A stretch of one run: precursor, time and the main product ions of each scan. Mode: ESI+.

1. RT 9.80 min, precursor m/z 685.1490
m/z,Intensität
117.0933,0.379
137.1034,0.272
175.1314,0.408
181.0815,0.330
186.1228,0.553
206.1362,0.281
213.1154,0.359
215.1424,0.301
233.1788,0.728
245.1727,0.379
247.8278,0.340
267.1778,0.301
387.2308,0.281
409.7924,0.485
438.0456,0.272
453.0040,0.320
463.9460,0.320
487.3234,0.456
583.4258,0.359
610.5479,0.330
619.4019,0.311
619.9305,0.350
643.4502,0.330
660.3962,0.272
681.2075,0.272
681.4775,0.883
681.7147,0.291
681.9666,0.281
682.4772,0.553
683.5483,1.000
683.6252,0.359

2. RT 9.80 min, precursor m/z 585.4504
m/z,Intensität
125.1318,0.031
142.0484,0.015
160.9910,0.019
179.0753,0.030
185.9491,0.023
190.8984,0.036
209.0749,0.016
212.9112,0.017
229.8573,0.015
239.1227,0.020
251.9736,0.018
260.2380,0.016
265.9401,0.018
274.9395,0.023
292.2711,0.019
297.1081,0.018
305.1997,0.022
307.1489,0.017
309.9614,0.020
319.0017,0.020
324.1602,0.016
333.1561,0.022
357.1613,0.021
413.9687,0.044
415.0301,0.016
422.0599,0.020
522.6013,0.019
529.3749,0.035
530.4120,0.042
544.9445,0.019
558.0135,0.063
582.2758,0.020
582.4032,0.023
583.2753,0.019
583.4647,0.016
585.4484,1.000

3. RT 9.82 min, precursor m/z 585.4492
m/z,Intensität
97.0641,0.019
101.0714,0.014
137.0318,0.027
161.1014,0.017
191.1109,0.014
199.0204,0.016
225.0759,0.018
270.1313,0.018
275.0829,0.016
281.2687,0.016
290.9281,0.018
311.3138,0.020
311.3428,0.018
312.0529,0.016
323.1813,0.027
328.9823,0.015
356.9626,0.018
365.1523,0.016
386.9779,0.017
390.9209,0.016
411.1738,0.016
411.9760,0.018
439.3484,0.020
500.2173,0.016
529.3811,0.026
529.4184,0.023
529.4923,0.016
556.5430,0.015
558.0205,0.028
559.0129,0.033
560.1719,0.027
565.4624,0.023
583.1655,0.027
583.2569,0.022
583.3193,0.028
585.4486,1.000

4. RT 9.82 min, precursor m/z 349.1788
m/z,Intensität
98.9861,0.500
109.0752,0.737
113.0598,0.842
176.1041,0.605
179.0336,0.737
182.9494,0.684
187.0367,0.605
210.1069,0.474
218.9963,0.789
229.0164,0.526
274.0320,0.553
277.1308,0.947
291.1149,0.632
293.1289,0.447
331.1676,0.526
347.1349,0.711
347.1789,0.868
347.2038,1.000

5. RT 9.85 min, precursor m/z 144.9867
m/z,Intensität
121.9656,1.000
122.9739,0.024
123.9635,0.063
127.9725,0.031
131.9607,0.622
132.9575,0.040
133.9574,0.043

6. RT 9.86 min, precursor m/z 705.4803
m/z,Intensität
81.0326,0.149
99.0716,0.113
186.1247,0.182
233.1731,0.123
272.1789,0.109
278.9324,0.113
322.2043,0.182
325.2164,0.106
336.9726,0.113
376.2615,0.113
431.0035,0.139
467.9925,0.113
477.2605,0.113
493.3351,0.146
532.3930,0.123
564.3647,0.116
590.7244,0.106
594.6735,0.123
612.4095,0.142
648.4409,0.152
679.4683,0.129
698.8200,0.109
701.5964,0.123
702.1464,0.106
702.4859,0.169
702.5759,0.116
703.5096,0.182
705.4794,1.000

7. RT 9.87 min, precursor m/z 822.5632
m/z,Intensität
137.1085,0.047
215.1426,0.075
253.8404,0.054
308.1975,0.067
403.2903,0.049
409.2833,0.075
421.9508,0.062
435.7142,0.049
439.9862,0.069
461.1685,0.067
467.8183,0.047
554.8879,0.066
556.2947,0.054
583.3906,0.099
600.7584,0.060
601.4190,0.047
681.4982,0.062
721.3550,0.049
735.3107,0.079
737.5515,0.047
765.2512,0.077
778.9935,0.054
782.2943,0.077
787.5997,0.056
788.7346,0.054
818.5626,0.051
819.5410,0.067
820.2389,0.049
820.5724,0.146
820.8998,0.062
822.5702,1.000

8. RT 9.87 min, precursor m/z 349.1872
m/z,Intensität
208.1283,0.032
209.1154,0.055
221.0184,0.030
273.1139,0.036
281.0641,0.038
281.1240,0.038
292.1746,0.043
347.1716,0.071
347.2352,0.058
349.1829,1.000

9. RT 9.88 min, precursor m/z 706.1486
m/z,Intensität
87.0472,0.105
123.1151,0.082
157.1026,0.134
157.1256,0.085
186.1301,0.120
207.0393,0.085
227.8099,0.096
272.1828,0.088
273.1973,0.082
275.1921,0.099
307.9483,0.108
319.6830,0.085
338.2135,0.099
344.8893,0.090
351.2227,0.111
381.7433,0.090
389.2460,0.120
395.2049,0.093
398.2159,0.093
448.2164,0.105
449.3025,0.090
482.3235,0.120
487.3172,0.082
687.1356,0.088
703.5027,0.088
703.5413,0.163
704.5054,0.160
706.1472,1.000

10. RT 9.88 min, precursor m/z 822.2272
m/z,Intensität
117.0914,0.088
157.1234,0.130
206.1389,0.085
233.1733,0.095
235.1578,0.085
243.1371,0.116
305.1921,0.106
359.2449,0.113
429.2753,0.085
457.0193,0.099
483.2516,0.092
507.3247,0.095
604.3986,0.127
612.4046,0.099
613.3911,0.099
652.3452,0.102
669.4460,0.120
687.1623,0.081
694.9700,0.085
712.6888,0.092
737.5048,0.088
742.7069,0.116
776.8232,0.120
782.2936,0.169
795.1312,0.099
796.5729,0.095
800.8964,0.106
817.9778,0.106
818.0469,0.085
818.2744,0.081
818.5868,0.412
819.0058,0.095
819.5104,0.130
820.5171,0.106
820.5940,0.180
822.2279,1.000

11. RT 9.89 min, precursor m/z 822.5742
m/z,Intensität
99.0775,0.522
108.0826,0.739
233.1689,0.630
275.1300,0.826
305.8692,0.826
373.0690,0.609
375.2279,0.522
532.8246,0.674
573.8376,0.652
597.5165,0.630
612.9246,0.522
652.9515,0.652
670.4519,0.609
678.4982,0.674
690.4833,0.630
691.9699,0.522
698.4189,0.630
712.0056,0.565
728.5015,0.565
763.9991,0.500
771.3946,0.500
787.7086,0.543
798.8795,0.587
805.5480,0.674
816.5330,0.652
819.1040,0.587
819.6097,1.000
820.9216,0.543

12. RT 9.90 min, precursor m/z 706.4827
m/z,Intensität
117.0891,0.100
185.1172,0.066
247.8276,0.069
267.1719,0.073
293.1884,0.061
305.2160,0.061
313.1936,0.069
322.2207,0.063
337.2296,0.068
463.0554,0.057
466.3181,0.061
473.2996,0.058
602.4578,0.065
609.7443,0.066
619.4086,0.065
642.4446,0.058
686.8046,0.061
703.0066,0.079
703.5122,0.100
703.9785,0.066
704.4991,0.063
706.4791,1.000

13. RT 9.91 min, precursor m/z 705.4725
m/z,Intensität
117.0905,0.091
124.0791,0.089
190.8814,0.132
217.1013,0.077
244.1734,0.117
248.1654,0.084
320.1940,0.091
330.7205,0.072
392.2397,0.079
408.7584,0.082
415.9494,0.086
438.2923,0.082
467.3433,0.074
574.3775,0.108
610.7249,0.084
683.2319,0.084
687.4937,0.074
691.9602,0.096
700.8192,0.070
702.5049,0.070
702.5355,0.082
702.7203,0.086
703.3848,0.168
703.4898,0.122
705.4803,1.000

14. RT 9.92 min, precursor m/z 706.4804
m/z,Intensität
175.1387,0.057
176.1334,0.044
181.0774,0.045
185.1205,0.058
206.1252,0.045
243.1561,0.078
247.1573,0.088
247.8262,0.060
273.1857,0.091
278.6935,0.070
293.1324,0.045
311.7020,0.053
324.8746,0.045
343.8949,0.051
351.2421,0.045
367.1834,0.044
409.2703,0.044
429.2781,0.068
435.9550,0.057
525.3433,0.044
545.8600,0.045
546.3689,0.043
554.3674,0.074
649.5772,0.054
686.4637,0.048
703.5046,0.061
703.8360,0.051
706.4826,1.000

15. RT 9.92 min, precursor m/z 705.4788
m/z,Intensität
123.0422,0.115
145.1798,0.122
179.0651,0.128
202.0964,0.094
228.1104,0.088
228.8217,0.109
233.1730,0.100
247.8338,0.094
301.1957,0.097
302.2968,0.100
325.1370,0.100
389.2563,0.097
429.2898,0.097
447.2928,0.091
467.3123,0.137
493.3549,0.106
512.0364,0.137
545.8955,0.091
554.3524,0.088
629.4156,0.100
656.4182,0.106
677.1468,0.106
694.1454,0.094
700.4524,0.109
701.4754,0.100
703.4929,0.207
703.5617,0.103
703.8333,0.119
705.4769,1.000

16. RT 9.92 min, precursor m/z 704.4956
m/z,Intensität
109.1011,0.283
115.0764,0.293
156.0994,0.323
173.1216,0.333
215.1003,0.283
233.1769,0.273
247.8290,0.374
365.1097,0.263
389.2285,0.364
390.2690,0.374
400.2594,0.364
401.2213,0.333
427.1898,0.263
474.6612,0.283
496.3266,0.354
497.3251,0.384
512.3366,0.394
516.3420,0.283
564.4000,0.273
627.0765,0.323
682.0553,0.333
682.1096,0.323
700.6633,0.283
701.6332,0.344
702.4379,0.495
704.5023,1.000

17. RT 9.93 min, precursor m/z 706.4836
m/z,Intensität
99.0806,0.105
157.1224,0.078
186.1386,0.051
203.0521,0.051
247.8299,0.082
267.1824,0.112
287.1937,0.062
305.8765,0.048
307.7043,0.108
396.3615,0.051
435.3019,0.048
496.8398,0.049
504.3336,0.049
514.0370,0.048
539.2504,0.048
571.7075,0.051
612.4105,0.048
664.1189,0.052
703.9962,0.060
704.0829,0.053
704.4362,0.074
704.5170,0.077
704.8300,0.079
706.4802,1.000

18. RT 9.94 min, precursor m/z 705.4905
m/z,Intensität
81.0300,0.086
87.0415,0.083
108.0875,0.091
175.1369,0.120
213.1190,0.112
273.1849,0.078
307.9585,0.123
313.0341,0.078
325.2190,0.080
343.1766,0.086
445.3087,0.094
447.2890,0.107
510.0974,0.083
512.6633,0.083
553.8553,0.091
555.3990,0.094
648.4045,0.075
662.2506,0.094
678.0405,0.118
686.5037,0.094
699.5763,0.088
701.5391,0.083
703.4922,0.195
703.7086,0.126
703.8315,0.110
705.4808,1.000

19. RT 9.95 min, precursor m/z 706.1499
m/z,Intensität
81.0318,0.099
157.1219,0.071
175.1344,0.070
233.1726,0.067
244.1601,0.061
247.8238,0.079
266.8353,0.061
272.1836,0.063
277.1801,0.054
293.6822,0.069
302.2129,0.060
307.6916,0.056
387.2519,0.079
389.2551,0.057
467.3061,0.054
565.0421,0.079
645.4850,0.057
702.4357,0.070
703.2084,0.053
703.4940,0.067
703.8323,0.087
703.9958,0.063
704.5021,0.161
706.1497,1.000

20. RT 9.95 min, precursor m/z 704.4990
m/z,Intensität
175.1301,0.482
179.1128,0.500
181.0671,0.625
203.0552,0.714
215.1477,0.946
218.1067,0.482
248.1595,0.607
293.1947,0.643
305.8711,0.661
327.1811,0.482
387.2336,0.554
391.2461,0.500
402.9198,0.536
445.1512,0.839
450.9725,0.732
474.9834,0.554
507.7767,0.518
657.3876,0.500
670.9525,0.500
676.4520,0.518
686.1190,0.518
690.8295,0.696
695.2770,0.625
699.1821,0.518
699.9773,0.750
700.4932,0.554
701.9814,0.768
702.9700,1.000

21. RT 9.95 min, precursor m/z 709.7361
m/z,Intensität
123.0387,0.031
157.1064,0.034
169.0889,0.025
233.1591,0.026
261.1377,0.031
307.7090,0.033
309.2705,0.025
322.2100,0.026
331.2438,0.032
351.2567,0.036
387.2578,0.030
450.3084,0.038
461.8493,0.043
506.9355,0.026
525.8640,0.031
541.3644,0.033
563.3858,0.025
621.4056,0.026
670.4740,0.029
683.1606,0.036
686.0779,0.025
695.3887,0.030
704.9415,0.032
705.8182,0.194
706.1490,0.585
706.4799,1.000
706.7109,0.064
706.8147,0.384
707.0398,0.030
707.1588,0.146
707.2157,0.047
707.2770,0.028
707.4735,0.141
709.7355,0.067

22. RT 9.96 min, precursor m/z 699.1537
m/z,Intensität
100.0838,0.089
108.0868,0.103
185.1180,0.164
215.1479,0.233
227.8078,0.134
233.1822,0.116
247.1526,0.092
271.2433,0.110
273.1815,0.134
277.1546,0.092
295.8541,0.099
323.0995,0.120
331.2467,0.096
363.9184,0.096
380.7368,0.092
388.2414,0.116
389.2514,0.089
417.2848,0.099
473.1219,0.096
525.3541,0.178
611.9232,0.110
652.8262,0.103
659.4796,0.110
694.9603,0.096
695.0068,0.092
695.4843,0.199
695.7172,0.425
695.9409,0.103
696.1398,0.887
696.2244,0.116
696.4740,1.000
696.7091,0.130
696.7856,0.250
697.1503,0.294
697.4466,0.130
697.5992,0.113

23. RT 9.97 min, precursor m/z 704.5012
m/z,Intensität
108.0880,0.776
173.0511,0.694
244.1704,0.612
285.1644,0.735
317.9639,0.633
357.2178,0.715
372.1146,0.592
418.8208,0.612
447.2882,0.694
454.9579,0.715
467.3080,0.612
484.2497,0.898
580.8380,0.612
604.4033,0.715
612.1441,0.735
612.4150,0.735
621.4023,0.837
632.9130,0.612
641.4365,0.796
670.9532,0.837
676.1689,0.633
677.4490,0.715
701.4756,0.735
701.8146,0.673
702.5113,1.000
702.5543,0.776
704.5044,1.000

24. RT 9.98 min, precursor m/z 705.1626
m/z,Intensität
108.0858,0.569
244.1692,0.810
286.8569,0.534
325.2188,0.534
333.1850,0.621
344.8989,0.793
356.0845,0.552
356.7654,0.552
360.2564,0.897
391.2546,0.517
447.2959,0.914
448.3033,0.552
453.1436,0.604
487.8135,0.534
493.4851,0.552
525.3493,0.690
525.8650,0.673
554.3820,0.552
565.3628,0.552
662.1119,0.604
703.0203,0.569
703.0870,0.673
703.1545,0.655
703.4642,1.000
703.5173,0.655

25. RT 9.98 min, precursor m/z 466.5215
m/z,Intensität
85.1005,0.613
96.9135,0.613
123.0403,0.613
161.1317,1.000
165.0877,0.742
187.0319,0.613
189.0107,0.613
278.9464,0.581
299.1214,0.581
310.1725,0.581
325.2076,0.807
338.1667,0.678
379.1857,0.935
397.1705,0.903
407.3095,0.516
431.8177,0.871
451.3786,0.678
464.1777,0.678
464.5163,0.742

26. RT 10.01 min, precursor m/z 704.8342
m/z,Intensität
101.0978,0.682
233.1726,0.637
274.1964,0.515
306.2091,0.788
342.2208,0.818
351.2353,0.546
358.1956,0.576
383.9330,0.591
447.3024,0.697
496.3332,0.591
595.3817,0.788
603.4137,0.773
612.9122,0.697
641.4352,0.864
641.9337,0.833
646.9407,0.500
675.2998,0.515
701.4016,0.530
702.4254,0.591
702.5096,0.697
702.5680,0.546
702.8123,0.530
702.9797,1.000
704.8244,0.954

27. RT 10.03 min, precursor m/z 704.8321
m/z,Intensität
99.0808,0.800
157.1212,0.982
175.1337,0.800
206.1397,0.691
248.1647,0.673
250.1931,0.727
267.1622,0.891
267.8426,0.873
271.1568,0.782
284.1990,0.673
307.1105,0.800
351.7438,0.637
372.1751,0.800
400.2670,0.655
447.3058,0.764
467.3038,0.782
535.3675,0.891
621.4211,0.746
632.4622,0.691
679.4672,0.873
680.4822,0.891
684.9430,0.691
699.4863,0.709
699.9874,0.837
701.8105,1.000
702.5004,0.673

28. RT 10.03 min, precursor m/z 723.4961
m/z,Intensität
213.1635,0.023
233.1716,0.030
296.1514,0.020
299.1617,0.024
383.1829,0.020
395.1687,0.021
439.2035,0.096
495.2642,0.124
496.2644,0.021
551.3232,0.092
607.4020,0.065
608.4109,0.031
609.3939,0.023
642.4601,0.024
663.4547,0.091
664.4562,0.072
665.4640,0.038
685.4362,1.000
686.3748,0.030
686.4377,0.400
687.4398,0.034
708.6328,0.027
720.0176,0.049
720.5853,0.037
720.9966,0.042
721.3929,0.022
721.4960,0.070
721.7407,0.038
721.8289,0.034
721.9799,0.021
723.4892,0.034

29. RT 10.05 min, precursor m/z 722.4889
m/z,Intensität
327.0706,0.028
383.1447,0.024
439.2048,0.104
440.2078,0.029
495.2648,0.099
496.2623,0.026
497.2780,0.020
551.3282,0.092
552.3256,0.036
607.3924,0.083
608.4185,0.025
663.4564,0.170
664.4569,0.110
685.4360,1.000
686.4383,0.267
687.4510,0.043
719.4156,0.025

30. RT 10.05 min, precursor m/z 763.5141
m/z,Intensität
98.0701,0.089
101.0707,1.000
102.0726,0.262
151.1185,0.057
226.0464,0.043
228.1853,0.045
247.8308,0.061
255.1601,0.051
270.9740,0.045
305.8671,0.053
329.0037,0.043
415.2509,0.045
433.2640,0.051
493.6922,0.069
507.4970,0.079
518.3530,0.057
554.8812,0.073
562.6840,0.071
594.7088,0.057
616.3950,0.065
646.4528,0.045
666.3121,0.067
697.4628,0.067
706.1484,0.295
706.4854,0.335
706.8068,0.150
707.1545,0.248
707.8156,0.102
717.4992,0.061
719.3759,0.059
747.2906,0.063
760.5156,0.063
760.5846,0.100
761.5047,0.077
761.5885,0.081
761.9793,0.061

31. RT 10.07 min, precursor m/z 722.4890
m/z,Intensität
251.0494,0.020
327.0785,0.043
383.1432,0.046
439.2008,0.074
495.2683,0.100
496.2709,0.035
551.3279,0.101
552.3243,0.050
607.3914,0.089
608.3915,0.051
663.4568,0.249
664.4585,0.095
665.4657,0.029
685.4363,1.000
686.4412,0.281
687.4396,0.020

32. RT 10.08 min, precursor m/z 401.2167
m/z,Intensität
117.9565,0.128
119.9359,0.090
126.9686,0.076
137.0597,0.111
151.9824,0.062
191.1421,0.094
206.9834,0.087
211.0783,0.076
224.0154,0.066
224.9361,0.069
230.0593,0.069
235.0300,0.076
247.9204,0.073
260.8994,0.073
262.0271,0.062
263.0313,0.073
266.0214,0.080
267.9475,0.090
271.1013,0.073
291.0791,0.073
331.9541,0.062
343.0245,0.090
343.8481,0.076
352.6719,0.635
352.7105,0.115
353.1828,0.163
353.6819,0.188
356.9603,0.090
361.1943,0.128
368.9848,0.156
378.9922,0.076
380.9987,0.118
387.7000,0.139
389.7072,0.149
390.7080,0.163
399.3066,1.000

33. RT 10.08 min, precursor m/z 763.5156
m/z,Intensität
87.0437,0.049
101.0707,1.000
102.0489,0.048
102.0753,0.039
223.0681,0.036
235.1616,0.036
259.0545,0.048
286.9818,0.060
325.2052,0.043
329.1937,0.037
351.2314,0.055
453.1478,0.037
507.2254,0.037
571.4291,0.044
606.2391,0.036
648.2594,0.043
663.4484,0.055
664.4436,0.056
675.7525,0.041
679.4457,0.048
706.1538,0.145
706.4772,0.138
706.8165,0.118
711.4837,0.041
721.7339,0.072
730.9777,0.039
735.0490,0.073
741.4545,0.066
757.6821,0.037
760.0023,0.043
760.0906,0.072
760.5131,0.039
760.9858,0.087
761.7649,0.048
762.0068,0.053

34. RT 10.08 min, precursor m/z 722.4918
m/z,Intensität
251.0368,0.021
327.0778,0.022
383.1404,0.050
439.2068,0.075
440.2043,0.021
495.2687,0.117
496.2710,0.022
551.3237,0.129
552.3254,0.033
607.3935,0.070
608.3887,0.038
663.4530,0.240
664.4592,0.090
665.4662,0.043
685.4364,1.000
686.4396,0.284
687.4560,0.029
720.9805,0.021

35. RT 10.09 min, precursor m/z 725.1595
m/z,Intensität
439.2009,0.026
495.2638,0.052
551.3256,0.047
607.3876,0.037
663.4556,0.128
664.4519,0.075
685.4374,1.000
686.4402,0.374
687.4394,0.076
725.1554,0.055

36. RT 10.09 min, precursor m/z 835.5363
m/z,Intensität
117.0847,0.046
173.0782,1.000
175.0833,0.086
236.8278,0.046
302.0920,0.062
395.0175,0.049
397.1567,0.047
415.3567,0.095
502.0300,0.042
548.3441,0.042
611.4192,0.044
621.9136,0.042
628.7455,0.053
667.3143,0.058
671.7868,0.046
673.4394,0.062
700.4623,0.060
726.5261,0.058
737.0129,0.056
738.5391,0.051
754.5088,0.049
756.0344,0.053
782.4297,0.056
796.7979,0.053
797.3101,0.056
802.4860,0.042
814.5134,0.053
828.2903,0.046
831.9709,0.042
832.5512,0.053
832.6084,0.102
832.7813,0.055
833.5491,0.071

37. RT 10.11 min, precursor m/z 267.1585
m/z,Intensität
80.9501,0.038
83.0540,0.044
101.0293,0.072
132.9903,0.042
170.9808,0.036
209.0877,0.061
226.9797,0.034
249.1575,0.061
249.1808,0.042
250.1466,0.032
251.0231,0.051
251.1925,0.059
267.1547,1.000

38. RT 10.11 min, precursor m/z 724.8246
m/z,Intensität
117.0966,0.024
131.0718,0.025
157.1178,0.028
159.1452,0.025
247.8282,0.027
285.8374,0.031
291.1211,0.033
311.1605,0.024
383.1400,0.031
409.2545,0.024
439.1921,0.055
478.7707,0.026
495.2681,0.049
495.3300,0.025
532.0245,0.023
537.3624,0.027
551.3192,0.060
607.3951,0.029
608.3811,0.025
621.4146,0.029
662.3976,0.037
663.4553,0.083
664.4561,0.039
665.4470,0.022
685.4371,1.000
685.5256,0.045
686.4402,0.411
687.4410,0.059
692.6735,0.027
706.1464,0.024
706.9919,0.025
720.0156,0.023
721.2352,0.028
721.4871,0.092
723.1713,0.035
723.2864,0.023

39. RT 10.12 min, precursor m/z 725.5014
m/z,Intensität
115.0746,0.033
117.0886,0.050
178.9926,0.029
206.1361,0.032
278.1792,0.032
384.2576,0.029
391.9795,0.027
432.2667,0.031
476.8260,0.027
495.2782,0.050
551.3276,0.050
607.3409,0.043
607.3849,0.045
663.4675,0.062
664.4528,0.035
679.4481,0.031
681.4741,0.035
685.4346,1.000
686.4423,0.395
687.4401,0.081
690.9672,0.028
706.4756,0.029
706.8177,0.035
709.7281,0.038
709.9839,0.035
710.2515,0.027
716.8049,0.030
722.1722,0.032
722.3716,0.034
722.9618,0.032
723.3458,0.038
723.5143,0.079
723.5694,0.051
723.7394,0.058
725.4920,0.406

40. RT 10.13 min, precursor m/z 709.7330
m/z,Intensität
87.0429,0.045
115.0760,0.027
231.1618,0.028
232.0018,0.031
248.1527,0.030
278.9371,0.046
293.1883,0.031
305.8680,0.039
310.9476,0.027
365.9937,0.031
371.2460,0.029
467.3291,0.031
525.3551,0.039
533.3339,0.028
567.7648,0.030
657.4517,0.026
658.3784,0.030
695.7512,0.027
706.1494,0.459
706.4852,1.000
706.7220,0.129
706.8172,0.457
707.0598,0.034
707.1473,0.442
707.2270,0.056
707.4850,0.172
707.5600,0.048
707.7183,0.034
709.7385,0.197
